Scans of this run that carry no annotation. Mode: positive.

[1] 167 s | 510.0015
Peak m/z:
246.8554, 253.2159, 292.9629, 319.9118, 321.9240, 329.9892, 387.2880, 462.3374, 498.5047, 499.0011, 499.5059, 500.4726, 501.4573, 506.2595, 507.0285, 507.4948, 507.8167, 508.0078
relative abundance:
18, 18, 19, 20, 18, 16, 19, 24, 33, 20, 19, 23, 16, 17, 19, 100, 22, 22

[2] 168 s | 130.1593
Peak m/z:
85.0491, 130.1609
relative abundance:
12, 100

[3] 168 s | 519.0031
Peak m/z:
172.9999, 241.1312, 299.9304, 315.1975, 363.9595, 387.2853, 424.4731, 426.3458, 466.8437, 480.9895, 498.5019, 498.9848, 507.4974, 508.0007, 508.5196, 510.1447, 510.4972, 516.4998
relative abundance:
14, 18, 22, 19, 19, 15, 19, 22, 17, 21, 75, 29, 100, 45, 27, 17, 19, 28

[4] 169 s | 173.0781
Peak m/z:
130.1199, 155.1049, 156.9825, 167.9488, 173.0785
relative abundance:
17, 10, 20, 17, 100

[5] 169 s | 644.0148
Peak m/z:
351.9288, 393.2758, 422.8664, 424.9308, 447.0269, 450.8567, 455.0531, 467.3655, 507.5061, 508.8905, 512.7588, 529.7410, 534.2522, 553.2791, 554.2792, 587.0917, 597.7484, 619.7289
relative abundance:
52, 50, 56, 61, 81, 100, 61, 66, 89, 55, 47, 46, 66, 61, 69, 64, 75, 56

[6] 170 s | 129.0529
Peak m/z:
116.0007, 129.0517
relative abundance:
16, 100

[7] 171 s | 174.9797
Peak m/z:
138.9532, 156.9778, 168.9787, 174.9806
relative abundance:
17, 21, 18, 100

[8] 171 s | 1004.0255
Peak m/z:
187.9767, 254.7749, 266.8542, 312.8809, 388.8231, 478.8599, 511.7857, 623.7570, 697.7516, 748.3175, 754.7620, 788.6008, 789.9754, 845.1371, 929.3405, 936.5153, 943.9919, 944.9900
relative abundance:
21, 8, 12, 7, 9, 12, 10, 16, 10, 14, 8, 8, 7, 10, 8, 7, 100, 11

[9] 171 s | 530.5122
Peak m/z:
234.9615, 365.8610, 368.4402, 402.7783, 404.4993, 418.8268, 425.1902, 439.4381, 459.3658, 460.8159, 492.5077, 494.8890, 498.6060, 498.9967, 507.4964, 507.9975, 512.7914, 513.9168
relative abundance:
26, 20, 24, 22, 35, 33, 26, 24, 26, 21, 26, 22, 32, 20, 100, 27, 21, 21

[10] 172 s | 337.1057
Peak m/z:
131.0268, 151.0985, 169.0448, 169.1006, 243.1806, 252.0486, 265.0938, 289.1434, 297.0965, 298.9115, 305.0604, 316.9186, 319.2818, 322.1582, 335.2554, 337.1032
relative abundance:
6, 7, 5, 7, 7, 13, 6, 7, 2, 12, 9, 6, 5, 8, 6, 100

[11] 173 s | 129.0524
Peak m/z:
102.0922, 110.9484, 129.0526
relative abundance:
18, 5, 100

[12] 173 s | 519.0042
Peak m/z:
95.0328, 165.9406, 250.9516, 304.9815, 389.9222, 391.9331, 395.3091, 410.1657, 427.3831, 434.9055, 436.9442, 454.9395, 480.4739, 498.4981, 507.5002, 507.9959, 510.0053, 516.5027
relative abundance:
18, 18, 12, 12, 11, 11, 12, 14, 14, 12, 9, 11, 11, 27, 100, 32, 9, 26

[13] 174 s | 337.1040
Peak m/z:
101.0598, 117.0925, 147.0026, 180.1364, 254.8749, 259.8904, 277.1720, 289.9134, 290.8888, 293.1300, 311.2036, 312.8916, 313.2139, 319.2278, 319.2825, 335.2366, 337.1039
relative abundance:
9, 11, 7, 7, 7, 3, 7, 10, 7, 6, 19, 11, 9, 12, 8, 8, 100

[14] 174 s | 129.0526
Peak m/z:
74.9299, 111.9645, 129.0505
relative abundance:
15, 15, 100

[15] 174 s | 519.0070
Peak m/z:
216.8641, 271.8835, 304.3308, 326.9187, 341.2412, 346.9710, 349.3605, 369.8069, 409.2838, 418.7537, 451.4965, 461.4889, 498.4909, 498.6973, 507.4999, 507.6067, 509.9624, 516.4807
relative abundance:
11, 15, 10, 10, 10, 10, 10, 13, 12, 10, 11, 10, 38, 11, 100, 13, 9, 12

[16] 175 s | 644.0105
Peak m/z:
335.8832, 342.8860, 352.1859, 374.8557, 389.1461, 432.8966, 450.7648, 459.8222, 464.3176, 480.6603, 546.9572, 565.9611, 595.7645, 604.7076, 609.7385, 626.7893, 638.7779, 644.0128
relative abundance:
14, 9, 9, 3, 12, 12, 6, 11, 6, 22, 7, 6, 8, 7, 3, 6, 4, 100

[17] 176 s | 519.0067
Peak m/z:
181.9933, 272.8850, 415.2933, 430.8225, 442.4798, 455.8214, 459.1101, 460.9771, 477.7648, 478.0495, 495.3604, 498.4998, 499.5078, 507.4971, 508.0032, 516.4670, 516.5060, 519.0083
relative abundance:
16, 24, 16, 20, 22, 19, 16, 17, 29, 16, 19, 88, 20, 100, 31, 19, 22, 24

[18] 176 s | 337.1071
Peak m/z:
107.0668, 115.0762, 193.8965, 208.9557, 227.1329, 239.2356, 240.2373, 265.8826, 271.8771, 274.8740, 311.8735, 319.2870, 319.3387, 320.9877, 321.1015, 334.9304, 335.2068, 337.1051
relative abundance:
9, 12, 9, 14, 3, 10, 8, 7, 13, 6, 17, 14, 6, 9, 7, 7, 5, 100

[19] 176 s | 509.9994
Peak m/z:
165.0213, 290.8917, 312.9630, 320.9289, 337.0929, 370.7995, 375.9484, 377.1242, 403.8290, 406.8506, 412.3431, 439.2929, 465.8427, 474.8447, 498.4908, 504.4594, 507.4952, 507.9991
relative abundance:
13, 13, 12, 12, 13, 12, 14, 11, 12, 11, 14, 15, 16, 11, 41, 15, 100, 21

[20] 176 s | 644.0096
Peak m/z:
296.8701, 311.1825, 311.8100, 341.9412, 411.0511, 414.1929, 452.7916, 474.7578, 493.8030, 501.8054, 515.0638, 538.0225, 554.9047, 563.2458, 566.7820, 581.1444, 608.9859, 644.0106
relative abundance:
15, 9, 11, 17, 8, 11, 9, 22, 8, 14, 12, 11, 12, 10, 11, 8, 14, 100

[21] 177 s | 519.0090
Peak m/z:
95.0112, 147.0104, 245.9386, 326.9454, 355.9788, 377.4652, 395.4792, 413.2656, 413.3341, 420.8372, 430.8240, 431.9626, 498.4972, 502.0332, 507.5026, 507.9795, 509.9977, 511.6137
relative abundance:
14, 17, 17, 14, 15, 26, 19, 30, 15, 21, 14, 22, 100, 18, 77, 19, 19, 16

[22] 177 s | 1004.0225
Peak m/z:
314.1630, 329.1864, 329.9549, 470.8345, 677.9730, 709.6893, 744.1658, 783.7315, 807.2006, 808.6407, 867.0269, 881.7706, 905.1759, 922.0222, 924.9191, 943.9855, 944.0950, 944.9805
relative abundance:
23, 16, 24, 26, 21, 22, 22, 17, 17, 20, 25, 16, 25, 22, 17, 100, 21, 36

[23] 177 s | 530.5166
Peak m/z:
256.9266, 267.9124, 285.8813, 291.9732, 352.7828, 387.8442, 395.4746, 431.8680, 484.8788, 492.1599, 498.9841, 507.5000, 508.4861, 508.5138, 509.9991, 510.4364, 516.5095, 518.9918
relative abundance:
19, 26, 24, 32, 39, 44, 29, 32, 34, 27, 25, 100, 28, 42, 55, 24, 48, 28

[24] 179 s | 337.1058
Peak m/z:
111.0435, 260.9181, 268.9048, 277.1048, 279.0007, 308.9177, 319.2758, 331.2226, 331.9230, 335.2516, 335.3203, 337.1047
relative abundance:
8, 10, 8, 14, 10, 15, 7, 10, 10, 14, 7, 100

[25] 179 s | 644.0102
Peak m/z:
177.0276, 276.8894, 323.9177, 343.0833, 348.9774, 351.9195, 363.3861, 383.1925, 389.0847, 398.8466, 443.4297, 466.8259, 489.4234, 528.8560, 545.7997, 608.6765, 626.7365, 644.0083
relative abundance:
33, 15, 44, 18, 22, 25, 42, 22, 11, 22, 26, 27, 13, 14, 19, 10, 11, 100

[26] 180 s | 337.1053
Peak m/z:
87.0409, 186.9209, 223.1006, 291.1541, 293.1352, 296.1933, 297.2315, 299.3366, 308.9140, 317.1796, 318.9442, 320.9792, 335.1749, 335.2189, 337.1031
relative abundance:
3, 6, 14, 6, 5, 9, 9, 2, 8, 9, 7, 11, 8, 6, 100

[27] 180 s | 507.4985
Peak m/z:
172.9524, 233.9302, 238.9649, 373.4010, 395.4850, 395.7927, 418.7803, 442.4732, 446.9135, 447.3055, 451.4870, 460.4640, 462.8294, 464.8730, 474.9601, 498.4898, 499.0086, 507.5013
relative abundance:
13, 11, 9, 10, 22, 4, 12, 2, 9, 2, 11, 10, 7, 9, 9, 27, 6, 100

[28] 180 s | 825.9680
Peak m/z:
247.8854, 257.9592, 261.9147, 261.9364, 335.0930, 335.9186, 336.8941, 449.9048, 465.9644, 469.9512, 471.9126, 487.9768, 550.8810, 561.9363, 581.9343, 693.9605, 740.7867, 825.9688
relative abundance:
12, 7, 12, 14, 9, 11, 10, 7, 8, 10, 11, 11, 9, 8, 8, 16, 7, 100

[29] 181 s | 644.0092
Peak m/z:
194.8984, 236.0751, 313.3823, 370.8772, 379.9046, 410.9485, 417.3106, 449.3552, 450.0450, 463.2651, 467.1149, 475.0826, 526.7988, 538.9180, 549.2236, 552.7792, 597.1166, 644.0133
relative abundance:
15, 24, 18, 18, 24, 17, 19, 22, 21, 20, 16, 22, 21, 19, 16, 17, 15, 100

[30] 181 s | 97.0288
Peak m/z:
78.9979
relative abundance:
100

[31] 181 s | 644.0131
Peak m/z:
290.9583, 314.8447, 391.8636, 393.2937, 424.4554, 468.8328, 484.8491, 497.8112, 509.8624, 518.9240, 524.7891, 526.9055, 562.9099, 567.0000, 633.2405, 644.0104
relative abundance:
7, 10, 18, 18, 19, 8, 17, 8, 9, 10, 16, 10, 10, 14, 2, 100

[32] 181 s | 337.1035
Peak m/z:
81.0719, 143.0088, 146.9200, 179.0463, 230.9422, 247.1357, 251.1643, 256.8796, 258.8924, 277.1974, 283.0744, 295.1913, 316.8977, 318.9306, 319.2745, 335.1893, 335.2396, 337.1050
relative abundance:
17, 13, 20, 10, 11, 23, 14, 14, 13, 12, 16, 17, 13, 12, 16, 23, 8, 100

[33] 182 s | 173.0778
Peak m/z:
89.0272, 105.0380, 109.0999, 130.0785, 150.0147, 156.9718, 173.0788
relative abundance:
11, 11, 8, 7, 7, 9, 100

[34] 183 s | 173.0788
Peak m/z:
96.9930, 112.0463, 114.0895, 130.0626, 133.9908, 134.9907, 142.9896, 163.9600, 173.0817
relative abundance:
32, 31, 12, 22, 35, 36, 42, 22, 100

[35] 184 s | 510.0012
Peak m/z:
206.0742, 219.0714, 275.1461, 298.2122, 319.3077, 328.8806, 333.2395, 395.4843, 406.2001, 414.8509, 414.8844, 424.4754, 454.9939, 498.5016, 499.0013, 505.8216, 507.4951, 508.0108
relative abundance:
12, 11, 13, 14, 11, 10, 11, 15, 13, 11, 12, 10, 11, 48, 11, 24, 100, 18

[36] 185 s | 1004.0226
Peak m/z:
80.9477, 175.0324, 267.9887, 417.1337, 538.9380, 562.7936, 590.8112, 660.7526, 769.6382, 819.0934, 851.6730, 932.5231, 943.9901, 944.9873, 945.1271, 946.0400, 946.9955, 961.6736
relative abundance:
11, 5, 10, 11, 9, 6, 6, 7, 6, 10, 6, 5, 100, 25, 9, 6, 6, 5

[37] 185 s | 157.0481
Peak m/z:
94.0722, 97.9957, 109.1033, 134.9811, 142.9829, 151.8046, 152.8633, 157.0466
relative abundance:
4, 12, 19, 28, 21, 6, 6, 100

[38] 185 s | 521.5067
Peak m/z:
208.0820, 215.8873, 315.9554, 321.9245, 368.9725, 393.8418, 406.8135, 408.0025, 451.9547, 453.9524, 459.9247, 489.4917, 498.4832, 507.5025, 508.9927, 509.5019, 516.5178, 518.9929
relative abundance:
14, 14, 9, 8, 14, 13, 9, 23, 9, 12, 8, 15, 14, 100, 12, 8, 9, 11

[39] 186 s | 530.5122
Peak m/z:
258.9302, 264.8226, 321.0614, 321.9394, 327.8694, 362.9269, 403.3406, 440.8875, 452.8062, 480.4810, 484.7982, 495.8752, 498.4915, 500.0001, 507.5040, 510.9199, 519.5039, 520.0258
relative abundance:
25, 19, 24, 22, 32, 17, 18, 24, 18, 34, 32, 17, 23, 24, 100, 17, 40, 20

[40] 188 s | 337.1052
Peak m/z:
227.1372, 231.1821, 277.2169, 299.1130, 300.8916, 301.0692, 303.1765, 309.0141, 317.2083, 319.1674, 321.0076, 321.2627, 335.2322, 337.1046
relative abundance:
12, 11, 11, 9, 8, 12, 9, 10, 15, 9, 6, 5, 4, 100

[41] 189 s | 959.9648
Peak m/z:
335.9120, 357.9174, 475.0078, 654.7454, 672.2112, 769.9683, 781.6476, 797.6293, 802.9962, 808.0242, 843.9726, 845.1357, 901.9768, 922.0308, 940.9865, 949.9866, 957.9929, 959.9677
relative abundance:
9, 9, 6, 7, 11, 6, 12, 7, 11, 7, 7, 12, 7, 7, 8, 16, 42, 100

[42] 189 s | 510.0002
Peak m/z:
226.9938, 243.9431, 279.9196, 321.9379, 332.9709, 339.9575, 385.9355, 392.8008, 435.9716, 436.3514, 442.4746, 465.1214, 465.8810, 472.9497, 491.8387, 498.4902, 507.4972, 508.0056
relative abundance:
10, 14, 9, 17, 10, 10, 10, 12, 14, 16, 23, 9, 10, 9, 9, 13, 100, 34

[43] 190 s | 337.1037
Peak m/z:
109.1383, 173.1364, 183.0277, 241.9457, 252.0767, 256.0978, 266.9586, 272.8885, 272.9316, 273.0779, 275.0789, 314.9283, 335.1782, 335.2291, 337.1072
relative abundance:
11, 10, 10, 4, 12, 11, 11, 12, 10, 9, 8, 10, 11, 11, 100

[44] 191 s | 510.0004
Peak m/z:
212.9156, 229.9193, 322.8163, 332.0648, 338.9161, 339.8929, 364.9051, 367.3110, 373.8687, 397.1222, 399.2353, 449.4232, 480.9995, 498.4948, 499.9932, 503.9302, 507.4937, 507.9969
relative abundance:
28, 24, 25, 24, 33, 24, 35, 23, 26, 25, 23, 26, 32, 59, 23, 33, 100, 31

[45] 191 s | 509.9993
Peak m/z:
231.9133, 238.9550, 239.1376, 247.9321, 260.9197, 276.9346, 291.1581, 320.9156, 390.3426, 395.4810, 433.5038, 442.4761, 442.9825, 452.0261, 489.4762, 498.4888, 498.9864, 507.4975
relative abundance:
54, 40, 45, 34, 45, 35, 33, 43, 33, 36, 41, 34, 45, 49, 32, 67, 64, 100

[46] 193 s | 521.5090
Peak m/z:
132.1024, 235.1604, 250.9111, 370.9767, 402.1697, 415.9008, 429.4595, 433.4843, 436.3021, 439.8146, 454.9377, 498.4909, 503.4610, 507.5005, 507.9993, 509.5605, 516.4922, 517.5086
relative abundance:
25, 34, 24, 28, 37, 23, 25, 26, 35, 23, 29, 89, 26, 78, 100, 29, 27, 47

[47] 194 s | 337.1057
Peak m/z:
227.0594, 233.0667, 254.8804, 255.1625, 272.9659, 275.2236, 286.9135, 294.9173, 302.2350, 310.9183, 312.9278, 314.8470, 316.9734, 317.1073, 337.1060
relative abundance:
6, 11, 11, 8, 16, 3, 10, 10, 7, 9, 8, 6, 7, 7, 100

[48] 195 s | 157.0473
Peak m/z:
102.9680, 133.9822, 157.0474
relative abundance:
12, 75, 100

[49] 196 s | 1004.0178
Peak m/z:
229.9199, 416.9693, 627.7397, 629.6725, 698.0635, 714.8509, 741.5447, 814.1846, 821.6907, 936.6267, 943.4550, 943.9919, 944.9833, 945.0402, 946.0170
relative abundance:
14, 20, 25, 6, 14, 19, 18, 11, 4, 3, 11, 100, 40, 13, 12

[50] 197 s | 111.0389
Peak m/z:
82.1010, 90.0084, 96.0104, 97.0279, 108.0142
relative abundance:
46, 67, 91, 100, 81

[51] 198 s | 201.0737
Peak m/z:
141.9645, 164.9859, 176.0224, 181.9956, 201.0732
relative abundance:
5, 21, 18, 17, 100

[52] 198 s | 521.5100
Peak m/z:
204.9976, 227.9287, 258.0385, 270.9193, 331.2192, 339.9763, 350.8745, 388.8450, 409.9480, 451.4953, 453.9437, 463.8529, 479.9087, 480.4749, 499.4968, 501.0806, 507.5014, 508.0032
relative abundance:
12, 16, 13, 13, 15, 17, 15, 20, 16, 20, 13, 16, 12, 14, 32, 13, 100, 37

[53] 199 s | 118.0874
Peak m/z:
118.0872, 118.1250
relative abundance:
100, 32

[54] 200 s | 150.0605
Peak m/z:
86.0217, 107.0568, 113.9674, 131.9714, 141.0510
relative abundance:
100, 14, 10, 63, 82

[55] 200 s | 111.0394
Peak m/z:
87.0040, 89.5114, 90.5250, 98.5098, 98.5599, 99.5343, 108.5172, 108.5341
relative abundance:
53, 18, 100, 15, 4, 97, 30, 20

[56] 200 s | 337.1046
Peak m/z:
87.0446, 198.8842, 215.1703, 235.8704, 250.9439, 276.9146, 293.9210, 294.7818, 299.9019, 300.0724, 300.1905, 312.9289, 320.8879, 334.9225, 335.1422, 335.1824, 335.2903, 337.1076
relative abundance:
14, 16, 8, 8, 7, 10, 6, 6, 11, 7, 8, 7, 7, 12, 10, 9, 8, 100

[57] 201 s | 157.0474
Peak m/z:
133.9804, 139.1184, 157.0476
relative abundance:
18, 14, 100

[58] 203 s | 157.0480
Peak m/z:
129.9734, 139.0761, 157.0450
relative abundance:
9, 33, 100

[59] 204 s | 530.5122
Peak m/z:
241.9256, 267.9436, 306.2223, 333.0718, 337.9384, 345.8507, 352.8706, 370.9882, 409.8474, 423.9893, 433.4786, 438.3156, 441.9359, 507.5053, 516.5040, 519.5076, 520.9923, 522.6210
relative abundance:
33, 41, 38, 30, 35, 30, 35, 45, 37, 25, 36, 34, 32, 100, 34, 32, 37, 34

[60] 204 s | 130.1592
Peak m/z:
113.9769, 130.1603
relative abundance:
7, 100

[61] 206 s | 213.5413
Peak m/z:
108.0458, 155.0011, 156.0096, 161.0486, 163.9969, 170.0542, 180.0078, 184.0233, 193.0277, 194.0242, 194.9412, 195.1215, 200.0431, 200.0692, 200.9919, 202.0355, 203.9008, 212.0338
relative abundance:
28, 10, 16, 40, 12, 12, 10, 10, 33, 37, 10, 10, 13, 10, 12, 100, 11, 27

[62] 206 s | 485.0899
Peak m/z:
173.0790, 173.1329, 174.0753, 213.9841, 236.0389, 311.0841, 312.0848, 313.0771, 330.0562, 334.0076, 351.0133, 367.0382, 370.0228, 385.0490, 386.0567, 403.0587, 404.0770, 428.8568
relative abundance:
18, 3, 5, 3, 3, 100, 25, 7, 7, 6, 6, 11, 5, 33, 8, 6, 4, 5

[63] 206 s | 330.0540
Peak m/z:
149.0598, 149.0694, 156.0742, 212.0404, 214.0288, 230.0440, 245.1078, 248.1522, 250.0057, 257.1777, 261.0351, 269.0375, 283.1525, 311.0800, 312.0867, 313.2003, 314.2124, 330.0561
relative abundance:
27, 34, 19, 21, 21, 21, 34, 28, 22, 27, 19, 21, 24, 28, 27, 47, 27, 100

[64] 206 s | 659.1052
Peak m/z:
311.0912, 333.0195, 333.0644, 349.0373, 349.0722, 350.0439, 351.0306, 351.2023, 351.9433, 352.0139, 367.0330, 432.9456, 443.0747, 549.9587, 559.5782, 635.5259, 636.0184, 659.1115
relative abundance:
7, 5, 25, 100, 8, 15, 9, 5, 7, 5, 5, 5, 6, 5, 8, 10, 6, 6

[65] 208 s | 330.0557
Peak m/z:
185.0708, 258.8786, 263.0729, 276.9117, 295.1894, 308.9144, 311.0805, 312.9003, 312.9332, 313.9374, 314.2161, 323.7100, 328.2534
relative abundance:
35, 84, 100, 56, 47, 75, 76, 84, 49, 87, 73, 84, 100

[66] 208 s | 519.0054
Peak m/z:
84.9587, 186.9912, 191.0546, 232.9358, 232.9528, 247.9307, 293.2672, 360.2499, 385.8775, 433.9445, 451.4863, 480.4888, 498.5017, 498.9893, 502.5129, 507.5010, 511.4727, 519.0045
relative abundance:
15, 14, 18, 13, 15, 30, 15, 14, 17, 26, 17, 15, 52, 31, 14, 100, 14, 26

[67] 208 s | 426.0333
Peak m/z:
156.0128, 156.0803, 201.0481, 211.0298, 263.8757, 320.8816, 329.0238, 331.2060, 346.8637, 357.9352, 361.0597, 366.2619, 368.1030, 369.1035, 397.7603, 409.2829, 410.9830, 415.3097
relative abundance:
100, 44, 35, 32, 30, 54, 72, 24, 34, 28, 25, 17, 16, 25, 28, 21, 15, 32

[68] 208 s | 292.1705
Peak m/z:
101.0608, 156.9155, 190.0553, 200.1146, 202.9613, 215.9665, 233.9004, 234.0991, 250.9322, 251.9122, 272.9343, 273.0553, 274.1535, 278.9096, 292.1740
relative abundance:
37, 22, 19, 22, 41, 6, 57, 26, 32, 9, 34, 32, 27, 43, 100

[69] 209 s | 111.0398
Peak m/z:
87.0005, 92.9819
relative abundance:
32, 100

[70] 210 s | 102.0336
Peak m/z:
79.0198, 84.9597, 98.0348
relative abundance:
81, 100, 63

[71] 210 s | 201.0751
Peak m/z:
177.1353, 183.0164, 189.1383, 201.0724
relative abundance:
17, 7, 22, 100

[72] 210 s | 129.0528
Peak m/z:
129.0547, 129.0834
relative abundance:
100, 36

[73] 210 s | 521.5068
Peak m/z:
103.0379, 181.0275, 205.8268, 247.9396, 284.0958, 365.0987, 431.9446, 453.9345, 469.4963, 480.5148, 498.4941, 498.6582, 500.4975, 505.2437, 507.4979, 508.0129, 510.0053, 519.0193
relative abundance:
10, 10, 40, 20, 11, 11, 10, 10, 15, 14, 17, 13, 13, 13, 100, 16, 10, 13

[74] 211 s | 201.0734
Peak m/z:
129.0686, 157.1053, 159.9704, 162.2039, 166.9561, 174.9845, 176.9778, 182.1603, 182.9660, 194.9874, 197.1284, 201.0749
relative abundance:
11, 3, 9, 5, 18, 10, 10, 13, 13, 8, 11, 100

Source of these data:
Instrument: maXis
Study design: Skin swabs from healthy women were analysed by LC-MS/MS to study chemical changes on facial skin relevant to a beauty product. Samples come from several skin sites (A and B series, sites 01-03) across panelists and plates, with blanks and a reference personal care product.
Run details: run type: pooled QC; method: C18 reverse phase, ESI positive, maXis
Data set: Shiseido skin samples
